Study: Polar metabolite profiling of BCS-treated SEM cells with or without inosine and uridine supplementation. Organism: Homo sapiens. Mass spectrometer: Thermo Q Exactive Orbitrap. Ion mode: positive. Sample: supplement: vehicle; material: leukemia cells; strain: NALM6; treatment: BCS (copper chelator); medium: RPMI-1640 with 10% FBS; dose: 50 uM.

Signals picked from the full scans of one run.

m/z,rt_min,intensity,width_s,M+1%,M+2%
255.064,9.22,1.1e6,13,-,-
365.105,9.22,8.7e5,21,-,-
649.464,9.22,4.1e5,132,-,-
347.097,9.22,2.0e5,14,-,-
127.050,9.22,1.8e5,56,-,-
167.068,9.22,1.8e5,14,-,-
125.076,9.22,1.7e5,35,-,-
233.113,9.22,1.5e5,10,-,-
197.044,9.22,1.5e5,13,-,-
343.123,9.22,1.4e5,9,-,-
325.076,9.24,6.2e5,28,-,-
757.087,9.24,5.0e5,14,-,-
287.087,9.24,3.0e5,17,-,-
398.095,9.24,2.9e5,14,-,-
521.068,9.24,2.2e5,14,-,-
298.077,9.24,1.6e5,12,-,-
380.118,9.24,1.5e5,32,-,-
121.069,9.24,1.2e5,21,-,-
296.131,9.26,7.1e5,197,-,-
178.071,9.26,2.9e5,36,-,-
175.043,9.26,2.6e5,23,-,-
126.055,9.26,2.5e5,86,-,-
198.185,9.26,2.0e5,101,-,-
488.358,9.26,1.9e5,60,-,-
255.008,9.26,1.7e5,31,-,-
514.120,9.26,1.7e5,21,-,-
323.108,9.26,1.7e5,18,-,-
438.378,9.26,1.6e5,153,-,-
245.194,9.26,1.6e5,146,-,-
72.044,9.26,1.5e5,36,-,-
114.066,9.26,1.4e5,22,-,-
444.331,9.26,1.4e5,121,-,-
445.382,9.26,1.4e5,26,-,-
234.077,9.26,1.3e5,21,-,-
233.065,9.28,6.7e5,15,-,-
339.345,9.28,6.1e5,186,-,-
235.092,9.28,5.5e5,21,-,-
90.091,9.28,3.0e5,61,-,-
276.090,9.28,2.9e5,21,-,-
424.089,9.28,2.7e5,17,-,-
392.118,9.28,1.8e5,32,-,-
212.055,9.28,1.7e5,33,-,-
347.167,9.28,1.7e5,8,-,-
394.145,9.28,1.6e5,31,-,-
140.034,9.28,1.6e5,45,-,-
526.432,9.28,1.5e5,43,-,-
283.078,9.28,1.3e5,31,-,-
312.114,9.28,1.3e5,104,-,-
208.169,9.28,1.2e5,20,-,-
129.018,9.30,6.4e5,25,-,-
348.070,9.30,5.8e5,28,-,-
215.055,9.30,4.9e5,15,-,-
216.050,9.30,3.6e5,20,-,-
330.148,9.30,3.3e5,44,-,-
119.086,9.30,2.7e5,260,-,-
403.305,9.30,2.3e5,133,-,-
155.045,9.30,2.2e5,167,-,-
214.180,9.30,2.2e5,185,-,-
496.109,9.30,1.4e5,15,-,-
71.939,9.30,1.2e5,125,-,-
697.100,9.32,9.0e5,12,23,-
371.035,9.32,8.9e5,15,-,-
157.013,9.32,5.4e5,16,-,-
215.016,9.32,4.9e5,15,-,-
175.023,9.32,3.9e5,15,-,-
211.045,9.32,3.3e5,13,-,-
381.042,9.32,3.2e5,21,-,-
490.140,9.32,2.9e5,23,-,-
344.156,9.32,2.9e5,16,-,-
215.066,9.32,2.8e5,27,-,-
301.066,9.32,2.8e5,17,-,-
484.106,9.32,2.1e5,10,-,-
512.055,9.32,1.9e5,10,-,-
100.039,9.32,1.8e5,31,-,-
291.069,9.32,1.4e5,21,-,-
197.056,9.32,1.3e5,9,-,-
167.034,9.32,1.3e5,21,-,-
156.029,9.34,8.3e5,24,-,-
187.071,9.34,4.1e5,16,-,-
810.599,9.34,3.5e5,87,-,-
451.119,9.34,2.7e5,18,-,-
249.000,9.34,2.4e5,14,-,-
193.034,9.34,2.2e5,12,-,-
256.030,9.34,1.5e5,17,-,-
235.031,9.34,1.5e5,8,-,-
159.029,9.34,1.3e5,17,-,-
111.008,9.34,1.1e5,10,-,-
307.065,9.36,7.1e5,45,-,-
146.045,9.36,4.9e5,32,-,-
266.087,9.36,3.4e5,51,-,-
732.552,9.36,2.6e5,68,-,-
394.352,9.36,1.8e5,35,-,-
144.029,9.36,1.6e5,49,-,-
418.119,9.36,1.6e5,16,-,-
207.061,9.36,1.5e5,43,-,-
425.053,9.36,1.1e5,12,-,-
289.054,9.38,1.1e6,12,-,-
446.094,9.38,1.0e6,5,-,-
239.066,9.38,1.0e6,6,-,-
304.065,9.38,8.7e5,5,-,-
244.190,9.38,8.7e5,279,-,-
303.082,9.38,8.5e5,8,-,-
295.113,9.38,8.4e5,10,-,-
128.034,9.38,6.8e5,37,-,-
206.066,9.38,6.5e5,27,-,-
368.081,9.38,6.1e5,5,-,-
350.071,9.38,5.3e5,39,-,-
214.071,9.38,5.1e5,5,-,-
339.103,9.38,5.0e5,5,-,-
242.066,9.38,4.4e5,10,-,-
203.066,9.38,4.4e5,13,-,-
129.066,9.38,3.8e5,7,-,-
427.087,9.38,3.7e5,6,-,-
306.082,9.38,3.5e5,16,-,-
160.060,9.38,2.9e5,36,-,-
352.320,9.38,2.9e5,207,-,-
173.056,9.38,2.8e5,23,-,-
190.071,9.38,2.7e5,56,-,-
202.071,9.38,2.6e5,16,-,-
113.023,9.38,2.3e5,30,-,-
243.050,9.38,2.3e5,53,-,-
426.124,9.38,2.2e5,47,-,-
451.049,9.38,1.9e5,20,-,-
130.089,9.38,1.9e5,14,-,-
273.071,9.38,1.8e5,15,-,-
367.072,9.38,1.6e5,9,-,-
488.124,9.38,1.4e5,12,-,-
782.567,9.38,1.3e5,18,-,-
188.055,9.38,1.3e5,8,-,-
208.045,9.40,6.1e5,28,-,-
234.030,9.40,5.7e5,17,-,-
132.029,9.40,4.0e5,21,-,-
249.045,9.40,3.9e5,16,-,-
97.028,9.40,3.8e5,30,-,-
234.061,9.40,3.0e5,22,-,-
241.031,9.40,2.6e5,14,-,-
292.113,9.40,2.3e5,20,-,-
148.067,9.40,2.2e5,8,-,-
607.101,9.40,2.0e5,14,-,-
433.039,9.40,1.8e5,17,-,-
307.076,9.40,1.7e5,14,-,-
213.160,9.40,1.4e5,22,-,-
300.201,9.40,1.3e5,123,-,-
351.092,9.40,1.0e5,15,-,-
291.082,9.42,7.4e5,14,-,-
337.087,9.42,5.7e5,16,-,-
262.103,9.42,5.4e5,25,-,-
366.072,9.42,3.0e5,20,-,-
289.074,9.42,3.0e5,15,-,-
283.045,9.42,2.7e5,13,-,-
407.095,9.42,2.7e5,13,-,-
164.055,9.42,2.6e5,24,-,-
299.171,9.42,2.4e5,39,-,-
390.063,9.42,1.7e5,46,-,-
444.134,9.42,1.7e5,20,-,-
270.059,9.42,1.4e5,10,-,-
70.065,9.42,1.3e5,30,-,-
256.175,9.42,1.1e5,41,-,-
295.211,9.42,1.1e5,8,-,-
319.063,9.43,5.3e5,53,-,-
332.061,9.43,2.1e5,38,-,-
235.056,9.43,2.1e5,33,-,-
163.075,9.43,1.6e5,52,-,-
345.042,9.43,1.5e5,21,-,-
147.029,9.43,1.2e5,18,-,-
314.146,9.43,1.2e5,23,-,-
168.029,9.43,1.1e5,8,-,-
189.039,9.43,9.8e4,20,-,-
164.008,9.45,2.8e5,22,-,-
375.090,9.45,2.3e5,53,-,-
133.080,9.45,1.2e5,8,-,-
363.053,9.47,9.7e5,36,13,-
204.050,9.47,5.6e5,15,-,-
409.111,9.47,4.3e5,17,-,-
246.985,9.47,4.0e5,13,-,-
250.056,9.47,1.9e5,25,-,-
812.613,9.47,1.4e5,37,-,-
813.683,9.47,1.4e5,68,-,-
203.055,9.47,1.3e5,10,-,-
187.021,9.47,1.3e5,8,-,-
790.621,9.47,1.2e5,34,-,-
463.089,9.47,1.2e5,27,-,-
224.055,9.47,1.2e5,22,-,-
358.097,9.49,9.8e5,37,-,-
442.085,9.49,4.5e5,21,-,-
236.076,9.49,3.9e5,22,-,-
245.065,9.49,3.2e5,44,-,-
186.062,9.49,2.6e5,16,-,-
335.097,9.49,2.2e5,40,-,-
141.041,9.49,1.8e5,18,-,-
422.337,9.49,1.3e5,7,-,-
182.081,9.49,1.1e5,19,-,-
221.077,9.51,4.9e5,17,-,-
264.071,9.51,3.8e5,43,-,-
460.110,9.51,1.6e5,30,-,-
379.027,9.51,1.5e5,15,-,-
253.008,9.51,1.4e5,14,-,-
232.140,9.51,1.1e5,7,-,-
336.325,9.53,2.9e5,195,-,-
114.055,9.53,2.3e5,116,-,-
